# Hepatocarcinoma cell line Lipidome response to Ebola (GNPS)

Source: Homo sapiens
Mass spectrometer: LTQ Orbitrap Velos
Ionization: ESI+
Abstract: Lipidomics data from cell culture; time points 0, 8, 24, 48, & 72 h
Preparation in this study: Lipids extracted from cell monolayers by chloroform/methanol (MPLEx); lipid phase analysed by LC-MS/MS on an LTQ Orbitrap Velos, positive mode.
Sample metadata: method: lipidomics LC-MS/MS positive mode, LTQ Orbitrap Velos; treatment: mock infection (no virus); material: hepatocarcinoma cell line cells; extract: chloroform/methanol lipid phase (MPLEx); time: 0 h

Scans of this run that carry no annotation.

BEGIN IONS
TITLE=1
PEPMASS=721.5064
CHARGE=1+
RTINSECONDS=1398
436.4102 17
463.5165 15
465.4113 22
574.4493 14
575.4177 23
591.2710 37
607.5161 21
633.4755 18
661.5693 55
663.4885 18
685.6009 14
702.6032 21
703.6117 100
704.5883 19
END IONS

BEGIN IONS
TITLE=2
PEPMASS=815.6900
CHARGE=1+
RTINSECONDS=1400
184.0462 100
185.0592 24
186.0918 8
796.8357 4
797.7371 24
END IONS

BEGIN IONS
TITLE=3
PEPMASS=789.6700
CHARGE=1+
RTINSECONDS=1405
184.0407 100
185.0210 17
186.0813 3
732.4371 2
733.3484 2
770.7255 18
771.7037 8
END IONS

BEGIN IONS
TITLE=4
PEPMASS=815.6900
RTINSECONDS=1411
184.0863 100
185.0566 26
186.0560 8
685.5658 1
755.6865 1
796.7515 5
797.7809 27
798.7870 1
END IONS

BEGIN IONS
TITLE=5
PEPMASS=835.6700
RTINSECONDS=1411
146.9820 6
612.6092 1
630.6197 2
652.6013 98
653.6190 1
776.5941 100
777.6056 1
835.6678 23
END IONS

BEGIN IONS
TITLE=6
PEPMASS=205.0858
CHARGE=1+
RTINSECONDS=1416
95.1093 1
121.1501 2
132.9727 3
145.0804 9
146.9728 1
149.0569 100
161.1239 4
163.9977 14
177.1925 11
187.1847 16
END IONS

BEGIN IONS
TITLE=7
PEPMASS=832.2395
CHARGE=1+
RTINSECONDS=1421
149.0450 31
184.0736 15
221.0845 45
225.0432 19
239.0952 16
281.0514 42
285.0099 22
299.0620 36
341.0179 24
344.9769 9
355.0704 100
359.0288 22
400.9850 11
415.0370 23
END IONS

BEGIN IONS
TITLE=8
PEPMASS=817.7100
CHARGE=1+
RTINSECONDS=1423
184.1049 100
185.0735 26
186.0403 8
757.7707 3
799.0150 3
799.8632 12
END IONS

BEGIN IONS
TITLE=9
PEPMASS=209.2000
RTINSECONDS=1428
139.1852 5
149.0642 100
151.1557 3
153.1804 3
163.1590 3
165.1744 1
167.0455 58
182.1897 9
190.1723 4
191.1155 91
END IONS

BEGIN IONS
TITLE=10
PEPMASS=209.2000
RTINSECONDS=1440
83.0970 1
113.1250 1
133.1214 2
139.1824 6
149.0645 100
163.1769 2
167.0338 57
168.0231 1
191.0636 92
END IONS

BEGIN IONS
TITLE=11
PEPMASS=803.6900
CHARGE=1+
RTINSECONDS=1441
184.0311 100
185.0661 16
186.0351 4
673.4844 2
743.5608 2
745.4715 1
784.8154 14
785.7752 14
END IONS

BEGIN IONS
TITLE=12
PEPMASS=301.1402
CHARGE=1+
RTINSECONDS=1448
137.1573 4
199.1681 3
210.2362 3
223.2188 4
226.2115 4
241.1941 9
245.0120 12
255.3118 4
257.0987 9
259.0653 12
265.1324 6
283.2297 34
284.3156 5
301.1375 100
END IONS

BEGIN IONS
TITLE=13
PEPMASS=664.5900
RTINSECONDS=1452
271.2836 2
289.2525 7
311.3387 1
341.3373 41
363.3307 4
551.3872 3
552.3889 14
607.5691 16
608.4698 100
629.7250 9
646.6313 6
647.6347 22
END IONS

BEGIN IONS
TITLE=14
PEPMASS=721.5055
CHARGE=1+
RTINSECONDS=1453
383.3303 16
465.4743 24
477.3519 19
591.4842 38
623.6522 22
633.3501 17
660.8859 31
661.6160 89
663.3268 35
677.5043 18
685.6169 100
702.9789 50
703.7758 58
704.7028 23
END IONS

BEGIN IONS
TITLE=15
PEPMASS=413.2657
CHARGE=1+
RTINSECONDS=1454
171.0240 7
223.1636 5
267.1775 4
283.1546 10
301.1546 100
313.2592 5
325.1511 9
353.2941 11
355.2892 6
367.2887 5
377.3356 4
394.3961 6
395.3163 27
396.3192 5
END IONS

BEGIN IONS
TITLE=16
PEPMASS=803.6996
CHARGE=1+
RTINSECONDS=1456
184.0228 100
185.0553 1
413.3124 1
673.5252 1
743.6198 1
759.4322 1
784.7892 2
785.7476 11
END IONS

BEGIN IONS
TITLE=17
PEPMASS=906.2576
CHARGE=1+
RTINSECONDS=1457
149.0451 49
221.0846 71
225.0434 43
239.0953 26
266.9996 13
281.0515 49
285.0100 31
299.0621 42
341.0181 75
355.0705 100
359.0289 72
400.9851 20
415.0373 19
429.0889 30
END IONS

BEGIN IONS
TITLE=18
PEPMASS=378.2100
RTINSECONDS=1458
99.0506 46
101.1336 11
111.0655 14
113.1035 33
123.0256 13
141.1002 15
157.1718 23
248.1086 24
318.1182 27
320.1423 11
343.2050 14
359.4300 12
360.2903 100
361.2077 60
END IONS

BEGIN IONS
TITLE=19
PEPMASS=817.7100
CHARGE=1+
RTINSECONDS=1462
184.0658 100
185.0535 27
186.0499 9
757.4799 2
798.9586 4
799.7914 26
817.7200 12
END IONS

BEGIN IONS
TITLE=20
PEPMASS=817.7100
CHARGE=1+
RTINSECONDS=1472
184.0633 100
185.0635 24
186.0656 8
757.6305 4
797.9000 1
798.9255 3
799.7698 26
800.7231 2
END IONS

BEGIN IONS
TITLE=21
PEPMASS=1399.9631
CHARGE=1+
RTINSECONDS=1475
547.5078 21
548.5303 22
549.5909 21
575.6332 20
577.5602 21
821.4850 19
822.4821 70
823.5697 88
824.6152 63
849.6683 29
850.6677 69
851.5137 100
852.6007 50
853.5443 33
END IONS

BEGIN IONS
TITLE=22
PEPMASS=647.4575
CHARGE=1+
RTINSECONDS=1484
147.1172 1
189.1642 1
291.1150 1
347.1778 5
348.1811 1
385.2299 2
403.2406 1
441.2927 14
442.2956 3
591.3970 3
592.4010 1
647.4593 100
END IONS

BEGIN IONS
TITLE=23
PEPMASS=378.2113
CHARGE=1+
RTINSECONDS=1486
99.0399 31
101.0047 14
113.0902 21
115.1010 30
123.0697 13
141.1399 12
157.1110 18
248.2333 25
314.9667 10
318.1964 21
343.1407 16
359.3438 13
360.3292 100
361.2318 56
END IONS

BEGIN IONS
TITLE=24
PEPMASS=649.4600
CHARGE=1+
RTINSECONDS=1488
347.2697 5
348.2991 5
385.3616 6
386.3512 10
441.4335 48
442.3905 100
443.3626 13
591.7357 6
592.5504 38
593.5236 9
END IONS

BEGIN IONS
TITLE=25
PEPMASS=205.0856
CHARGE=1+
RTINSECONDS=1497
105.1028 1
109.1315 1
111.0428 3
147.0692 2
149.0494 100
163.0702 7
164.0376 13
177.1289 9
187.2130 12
188.2113 3
END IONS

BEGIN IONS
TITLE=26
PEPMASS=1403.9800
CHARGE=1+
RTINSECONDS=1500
827.1616 30
1091.0649 32
1137.3630 27
1202.2362 39
1258.6646 29
1315.9841 49
1319.5985 37
1343.8208 60
1346.1117 58
1360.4740 32
1368.2457 50
1370.3214 27
1385.4608 100
1386.4089 78
END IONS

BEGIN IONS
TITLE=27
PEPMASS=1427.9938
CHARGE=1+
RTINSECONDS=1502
575.6666 16
576.6293 31
577.6393 21
578.5590 13
823.5868 12
824.6154 11
849.5494 28
850.5972 74
851.6063 100
852.5889 69
853.6847 25
879.6868 15
880.7042 11
1410.2720 9
END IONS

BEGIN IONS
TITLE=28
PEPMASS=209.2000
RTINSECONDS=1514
149.0512 100
150.9962 1
165.1553 1
167.0371 52
168.0030 2
191.0967 99
END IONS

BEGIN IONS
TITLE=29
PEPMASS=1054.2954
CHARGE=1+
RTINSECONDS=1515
149.0451 95
221.0847 100
225.0431 69
239.0951 38
281.0517 87
282.0516 28
285.0101 49
299.0621 82
341.0182 59
342.0183 33
355.0705 99
356.0709 51
359.0294 57
415.0370 30
END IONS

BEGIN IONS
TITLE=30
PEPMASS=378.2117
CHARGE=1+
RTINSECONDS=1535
97.0473 16
99.0856 18
101.1376 14
111.1196 13
113.0416 18
115.1408 25
123.1014 26
141.0494 15
157.1322 20
248.2260 26
318.2653 17
359.2657 16
360.2714 100
361.1930 76
END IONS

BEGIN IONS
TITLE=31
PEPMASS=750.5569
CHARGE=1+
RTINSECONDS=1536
479.3937 49
507.3934 32
519.5557 24
547.5595 14
620.3734 24
665.3547 23
689.6678 13
690.5272 43
691.6260 17
692.6105 18
715.4957 16
731.6503 43
732.7056 100
733.6337 23
END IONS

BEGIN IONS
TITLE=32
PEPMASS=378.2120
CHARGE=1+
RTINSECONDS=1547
97.0537 20
99.0995 18
101.0635 15
113.1364 16
115.1141 21
157.1100 25
248.0965 22
318.2926 31
320.3185 16
342.3602 16
343.1439 22
359.3780 14
360.2686 100
361.1920 58
END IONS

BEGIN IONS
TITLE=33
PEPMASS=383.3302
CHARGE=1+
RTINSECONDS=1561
123.1246 9
157.1186 7
247.2994 8
253.2617 19
267.1968 10
295.1633 11
309.3187 8
323.2456 30
325.1685 11
327.1314 55
337.2771 10
347.2198 9
365.3128 100
366.2507 9
END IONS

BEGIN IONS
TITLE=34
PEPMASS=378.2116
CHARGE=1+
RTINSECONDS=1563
85.0457 11
99.1125 33
111.1232 18
113.0788 15
123.0836 17
141.1411 14
157.0467 16
262.0290 15
318.1541 40
336.2878 10
342.2619 13
343.2818 17
360.3142 100
361.1732 55
END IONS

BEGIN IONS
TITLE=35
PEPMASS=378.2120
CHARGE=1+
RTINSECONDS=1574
97.1262 23
99.0313 43
111.1510 15
113.1422 23
115.1060 26
141.1265 25
157.0819 21
288.8989 17
290.2688 16
318.1701 38
342.1099 20
343.2838 21
360.2462 100
361.2186 65
END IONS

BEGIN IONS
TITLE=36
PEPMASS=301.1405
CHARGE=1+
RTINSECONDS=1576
85.0883 2
151.0035 1
181.2195 2
191.1849 2
201.0877 1
205.1700 1
223.0842 1
241.2568 13
245.2429 3
255.2597 16
259.1901 7
265.1896 5
283.2085 37
301.1368 100
END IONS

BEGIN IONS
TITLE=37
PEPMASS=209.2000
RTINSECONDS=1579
149.0492 100
152.1921 1
166.1792 2
167.0331 48
189.0770 2
191.0244 87
END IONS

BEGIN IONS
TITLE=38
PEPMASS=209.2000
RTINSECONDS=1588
113.1464 1
121.1408 1
139.1347 4
148.9688 100
151.1498 1
167.0327 54
191.0306 87
206.2573 1
END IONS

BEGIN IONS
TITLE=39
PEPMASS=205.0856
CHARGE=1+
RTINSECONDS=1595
124.0412 13
131.0844 15
135.1161 19
147.0806 24
149.1328 20
156.9841 12
159.1166 43
163.1124 31
187.1124 29
193.1100 14
205.0864 100
END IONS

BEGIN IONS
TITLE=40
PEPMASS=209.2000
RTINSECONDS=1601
149.0691 100
153.0894 2
167.0524 48
182.2132 7
191.0021 90
END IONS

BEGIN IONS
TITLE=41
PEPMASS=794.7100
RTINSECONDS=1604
494.5214 19
495.5093 14
520.5255 18
521.5767 50
522.5907 100
523.5729 88
547.5706 10
548.5822 34
549.5806 43
550.5909 25
551.5827 29
577.6214 8
776.8278 9
777.8268 29
END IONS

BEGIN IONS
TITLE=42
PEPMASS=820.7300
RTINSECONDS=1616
520.4984 8
521.5362 19
522.5286 30
523.5000 29
547.5686 32
548.5735 92
549.5264 100
550.5240 18
551.5394 17
574.5609 9
575.5469 17
576.5715 14
577.5467 20
803.7761 39
END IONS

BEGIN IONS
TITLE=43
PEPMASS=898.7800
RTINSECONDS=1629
573.6066 12
574.5901 27
575.6230 29
576.6063 38
577.6117 21
599.6248 12
600.6127 12
601.6531 13
602.6480 11
625.6875 11
626.6631 23
627.7250 17
880.9540 62
881.9193 100
END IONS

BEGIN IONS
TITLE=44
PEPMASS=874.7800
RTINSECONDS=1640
548.5350 5
549.6119 5
573.5574 18
574.5671 51
575.5582 70
576.5555 57
577.5355 56
601.5963 15
602.5875 47
603.5854 52
605.5868 5
839.8976 13
856.8210 17
857.8159 100
END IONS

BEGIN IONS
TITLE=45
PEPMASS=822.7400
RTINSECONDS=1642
522.5479 15
523.5306 18
524.5320 11
525.5145 10
547.5377 7
548.5488 25
549.5970 52
550.5660 95
551.5209 100
576.5685 10
577.5379 17
578.5541 5
579.5850 7
805.8135 18
END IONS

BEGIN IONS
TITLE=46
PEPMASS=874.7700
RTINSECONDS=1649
550.5743 16
551.5384 11
573.5072 9
574.5679 24
575.5568 40
576.5774 55
577.5526 47
600.5515 11
601.5745 23
602.5736 41
603.5750 47
839.8391 17
856.8049 17
857.8354 100
END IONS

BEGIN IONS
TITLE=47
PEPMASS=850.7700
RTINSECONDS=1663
548.7759 3
549.6622 32
550.6029 100
551.5741 82
575.6622 19
576.6415 52
577.6102 75
578.6268 54
579.6183 51
603.6199 3
604.6457 13
605.6738 14
833.0668 10
833.9282 35
END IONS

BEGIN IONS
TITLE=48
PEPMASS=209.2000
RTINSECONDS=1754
139.1086 3
149.0623 100
150.9156 2
167.0391 48
191.0918 83
END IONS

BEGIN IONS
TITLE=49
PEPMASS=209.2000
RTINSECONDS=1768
139.1589 3
149.0016 100
151.1538 1
167.0320 52
191.0269 81
END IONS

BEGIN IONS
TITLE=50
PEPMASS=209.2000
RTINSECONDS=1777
139.0837 2
149.0171 100
151.1723 1
153.0881 2
163.1990 2
166.9825 52
167.8301 2
189.9831 5
191.0540 92
END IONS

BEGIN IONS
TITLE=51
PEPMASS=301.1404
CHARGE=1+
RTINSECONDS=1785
123.1190 33
170.9774 54
177.1284 22
197.0208 17
213.1361 29
219.0706 23
239.0757 19
240.3047 89
241.1772 36
245.1006 18
265.1971 19
273.3342 23
283.1856 100
284.1756 35
END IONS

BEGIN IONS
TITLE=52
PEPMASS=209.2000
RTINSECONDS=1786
149.0070 100
152.1947 1
163.1756 1
166.9996 59
190.9662 86
END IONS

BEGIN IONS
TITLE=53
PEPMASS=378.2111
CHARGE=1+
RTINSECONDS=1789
98.9754 8
123.0799 7
235.0645 25
236.0677 41
261.0437 36
262.0473 79
279.0543 59
280.0576 100
297.0655 10
298.0671 12
334.0017 7
360.1207 7
360.2149 9
360.2827 9
END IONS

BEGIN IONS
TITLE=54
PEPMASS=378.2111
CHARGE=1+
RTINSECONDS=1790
97.1235 17
99.0920 16
113.0683 12
115.1535 13
157.1837 13
248.2935 16
290.2898 11
318.2036 26
319.2125 10
334.2427 11
342.3380 17
343.2702 16
360.2874 100
361.2253 39
END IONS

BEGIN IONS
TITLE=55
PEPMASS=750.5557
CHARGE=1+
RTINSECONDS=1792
449.0201 14
619.7810 16
620.5276 15
665.3025 38
676.6775 14
689.8557 14
690.5449 68
691.5642 18
692.5463 35
706.1954 21
715.5598 16
731.8490 20
732.6051 100
733.6483 37
END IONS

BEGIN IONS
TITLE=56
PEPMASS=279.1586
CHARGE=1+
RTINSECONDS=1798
149.0234 100
279.1569 14
END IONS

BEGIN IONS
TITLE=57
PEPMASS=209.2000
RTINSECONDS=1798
139.1585 5
149.0260 100
153.1880 1
167.0438 55
168.0381 2
182.1147 12
191.0136 96
END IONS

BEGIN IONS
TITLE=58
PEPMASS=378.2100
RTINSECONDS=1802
101.0605 6
123.1608 5
151.0453 5
235.0631 7
236.0663 13
243.8915 5
261.0439 38
262.0471 73
279.0540 52
280.0575 100
298.0688 11
341.7924 6
360.2202 10
360.2710 10
END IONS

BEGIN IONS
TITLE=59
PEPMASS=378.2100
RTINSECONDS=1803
99.0737 41
113.1385 19
115.1398 25
123.1063 16
137.0923 20
142.1539 18
157.1606 17
248.2163 32
293.0349 21
318.1741 29
319.2039 19
320.1411 26
360.2072 100
361.1503 75
END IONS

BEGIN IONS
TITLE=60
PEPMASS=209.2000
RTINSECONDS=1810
139.1689 4
148.9884 100
153.1302 1
163.1984 2
166.9859 55
168.0977 2
173.1328 1
182.1953 6
191.0282 92
END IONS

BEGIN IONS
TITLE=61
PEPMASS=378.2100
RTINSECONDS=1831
99.0432 11
117.9898 5
123.0801 9
209.8534 5
235.0641 10
236.0674 14
261.0435 45
262.0470 67
279.0539 57
280.0574 100
297.0658 9
298.0675 8
318.2144 9
360.2584 11
END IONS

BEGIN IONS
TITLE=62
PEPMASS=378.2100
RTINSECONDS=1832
113.0897 15
115.0717 14
157.1477 16
195.2351 9
248.2075 18
293.1607 20
318.1692 37
319.1529 9
320.1896 17
342.2014 19
343.2554 15
346.1603 10
360.1878 100
361.2151 45
END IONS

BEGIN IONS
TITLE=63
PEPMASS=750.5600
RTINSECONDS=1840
562.2378 17
603.4930 22
620.2935 19
662.5262 16
665.1598 67
688.8423 17
690.2484 77
691.3575 36
692.4119 68
704.5703 22
714.6833 28
731.8382 34
732.6172 100
733.5791 41
END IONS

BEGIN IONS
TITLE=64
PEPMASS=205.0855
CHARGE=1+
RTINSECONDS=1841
118.8891 19
147.0026 32
149.0961 19
159.1177 29
163.1118 38
163.9682 46
177.1274 24
187.1098 18
205.0868 100
END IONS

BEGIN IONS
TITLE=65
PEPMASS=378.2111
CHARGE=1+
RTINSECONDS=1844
99.0052 23
101.0620 16
111.1315 16
113.1328 22
114.9814 28
141.1363 21
157.1581 18
261.1147 14
293.0250 15
318.1245 24
320.2670 17
359.3354 18
360.2231 100
361.2832 79
END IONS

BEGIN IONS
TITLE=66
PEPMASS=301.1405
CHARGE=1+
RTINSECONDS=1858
99.0409 3
109.1109 3
152.8744 2
187.1902 3
188.9409 5
195.9461 2
201.0855 4
213.1578 4
227.1521 6
240.2967 4
241.2216 4
245.1094 8
283.2683 14
301.1429 100
END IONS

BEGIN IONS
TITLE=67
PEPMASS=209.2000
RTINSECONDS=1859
139.1769 5
149.0242 100
151.0820 1
152.1955 2
167.0130 51
182.2316 5
189.8978 3
191.0494 80
END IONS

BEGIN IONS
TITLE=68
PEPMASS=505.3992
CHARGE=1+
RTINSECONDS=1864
305.0971 8
375.2409 12
417.2232 15
420.4606 8
431.3512 9
445.2472 40
447.2943 30
459.3736 8
461.3013 12
469.4172 17
487.3214 100
488.2991 36
496.8366 25
497.4468 11
END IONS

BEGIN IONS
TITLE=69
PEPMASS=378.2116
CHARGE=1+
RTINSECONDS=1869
99.0651 30
101.1223 16
111.1391 22
115.1306 26
248.1371 16
290.3186 17
293.0555 21
318.2076 29
320.1843 16
321.2794 22
343.2968 20
359.6625 20
360.3218 100
361.2145 65
END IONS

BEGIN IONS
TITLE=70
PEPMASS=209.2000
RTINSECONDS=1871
139.1579 5
149.0681 100
153.0735 1
167.0185 53
168.0351 2
191.0352 90
END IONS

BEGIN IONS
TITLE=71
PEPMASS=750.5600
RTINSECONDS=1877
494.3945 15
620.4938 25
662.5327 16
665.3275 40
676.4931 25
689.6352 33
690.4702 53
691.4774 18
692.5104 43
714.2473 18
715.0073 22
731.8305 44
732.6876 100
733.5825 53
END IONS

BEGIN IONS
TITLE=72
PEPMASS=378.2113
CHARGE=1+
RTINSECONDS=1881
99.1387 12
111.0554 23
113.1212 20
115.0673 24
123.0471 14
141.1299 27
248.3093 18
293.1334 16
318.2067 44
320.3873 16
342.1809 17
343.3475 24
360.3129 100
361.2894 56
END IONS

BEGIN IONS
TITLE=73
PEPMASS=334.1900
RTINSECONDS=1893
97.0614 28
109.1433 27
113.1042 19
115.0980 11
157.1142 14
204.1731 11
215.1411 20
249.1194 12
274.0924 19
276.0886 10
290.1010 10
298.7134 26
316.3580 87
317.2137 100
END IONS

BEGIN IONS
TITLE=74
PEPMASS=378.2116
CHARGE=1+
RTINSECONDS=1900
107.9660 5
123.1161 7
211.7907 6
235.0641 23
236.0676 35
254.0780 13
261.0437 30
262.0468 72
279.0540 58
280.0576 100
298.0673 11
318.2017 8
341.8478 6
360.2675 9
END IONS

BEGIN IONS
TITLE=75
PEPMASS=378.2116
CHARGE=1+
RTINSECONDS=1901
99.0631 35
101.1051 16
111.1307 16
115.1392 19
141.0792 17
157.1350 17
248.1819 18
262.0741 24
292.9596 21
318.1305 26
342.2933 21
343.2551 15
360.2934 100
361.3233 46
END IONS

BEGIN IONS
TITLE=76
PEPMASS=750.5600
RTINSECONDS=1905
492.6868 13
620.4595 17
665.1809 42
676.2266 19
689.7409 20
690.5464 54
691.6302 13
692.4155 30
706.1967 35
707.3062 15
715.5325 23
731.7025 27
732.6508 100
733.6332 26
END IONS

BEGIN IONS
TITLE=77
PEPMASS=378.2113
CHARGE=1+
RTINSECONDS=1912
99.1126 35
115.1408 26
123.1292 19
159.1524 10
248.2208 26
262.2298 17
264.3268 13
290.2487 17
292.9467 15
318.2000 45
342.2046 19
343.3151 21
360.3236 100
361.2984 56
END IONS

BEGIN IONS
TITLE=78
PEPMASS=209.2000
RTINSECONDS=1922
139.1771 4
149.0162 100
163.2034 2
167.0016 56
167.9408 1
173.1311 1
191.0226 96
END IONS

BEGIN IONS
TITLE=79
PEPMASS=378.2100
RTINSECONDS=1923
113.0602 8
235.0638 6
236.0679 15
247.9937 6
261.0439 36
262.0470 74
279.0534 53
280.0574 100
297.0638 7
298.0668 13
318.0109 9
319.1998 6
322.0698 9
360.2564 9
END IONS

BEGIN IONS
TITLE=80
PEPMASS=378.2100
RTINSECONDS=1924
99.1278 26
113.1431 21
115.1558 40
141.1181 18
157.0960 22
248.1059 22
262.2227 19
290.2904 21
318.1861 56
320.2424 23
334.0590 25
343.1685 31
360.2751 100
361.2595 58
END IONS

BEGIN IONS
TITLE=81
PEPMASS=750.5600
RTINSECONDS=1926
493.3508 14
603.5426 18
620.4039 21
661.5913 14
665.2371 46
690.4028 75
692.4631 21
705.6411 19
714.5362 19
715.6904 19
720.7198 15
731.7141 17
732.7723 100
733.7066 26
END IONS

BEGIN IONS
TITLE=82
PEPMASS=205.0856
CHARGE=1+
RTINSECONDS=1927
104.1335 7
105.1212 3
109.0902 2
119.0777 2
121.1113 2
123.1616 3
145.1205 6
149.0136 100
159.0338 2
161.1875 7
163.1052 5
164.0216 24
177.1847 8
194.9585 2
END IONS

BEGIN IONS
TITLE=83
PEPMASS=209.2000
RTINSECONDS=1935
149.0463 100
151.1736 1
163.1910 2
167.0295 52
168.0530 2
191.0006 88
END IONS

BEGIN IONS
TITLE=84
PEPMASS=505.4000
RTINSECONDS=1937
387.3020 7
417.3383 24
421.1702 9
429.3164 7
431.4605 10
445.2219 55
447.2815 29
459.4355 9
461.2710 10
469.2823 16
470.2555 7
487.3535 100
488.3236 44
496.9917 29
END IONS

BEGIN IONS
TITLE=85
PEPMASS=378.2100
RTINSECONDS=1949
99.1154 28
111.1316 25
113.1166 25
123.1649 16
195.1427 14
248.2174 21
290.2158 20
293.2469 17
318.2487 36
319.3008 26
320.1366 17
359.4343 20
360.2983 100
361.2111 72
END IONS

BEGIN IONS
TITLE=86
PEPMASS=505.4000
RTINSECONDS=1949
95.0854 89
112.9551 66
123.0419 92
123.0802 82
123.1161 79
181.0837 89
209.8418 94
297.2834 65
347.9176 78
349.1836 71
391.1211 70
417.3458 100
443.3569 88
445.2195 70
END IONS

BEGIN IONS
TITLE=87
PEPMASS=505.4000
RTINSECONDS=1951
319.1188 7
365.2932 9
375.2820 9
417.4615 12
421.0804 11
445.1820 37
446.1568 7
447.2402 21
459.3400 9
461.2318 15
469.3708 14
487.3953 100
488.2859 38
496.6946 17
END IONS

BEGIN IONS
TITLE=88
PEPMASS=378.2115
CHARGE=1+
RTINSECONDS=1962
97.1235 17
113.1411 28
115.1512 31
123.1394 19
157.1537 17
248.3073 20
290.2332 21
293.1759 21
318.2344 38
319.1723 21
332.2987 19
343.3283 25
360.3956 100
361.1645 91
END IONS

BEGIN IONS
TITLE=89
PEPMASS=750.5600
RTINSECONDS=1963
425.0543 14
620.3975 18
654.4092 14
665.4808 53
674.5151 16
676.4944 19
687.3389 18
689.6834 18
690.4866 68
692.4518 45
706.6981 14
732.0678 37
732.7728 100
733.7758 26
END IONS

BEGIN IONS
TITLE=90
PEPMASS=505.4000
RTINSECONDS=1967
118.0538 44
123.0419 65
123.1174 100
126.0990 41
137.8850 44
191.0299 45
206.1850 44
248.0813 39
292.2730 37
350.1697 39
362.2469 46
416.0355 38
447.3628 37
454.4167 43
END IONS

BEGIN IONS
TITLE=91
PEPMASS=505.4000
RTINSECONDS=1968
359.3335 10
373.2915 9
391.1075 12
403.3691 10
417.3123 20
431.3211 13
433.3019 10
445.1497 52
447.2319 36
461.3947 20
469.4362 16
487.4027 100
488.2957 51
496.8346 23
END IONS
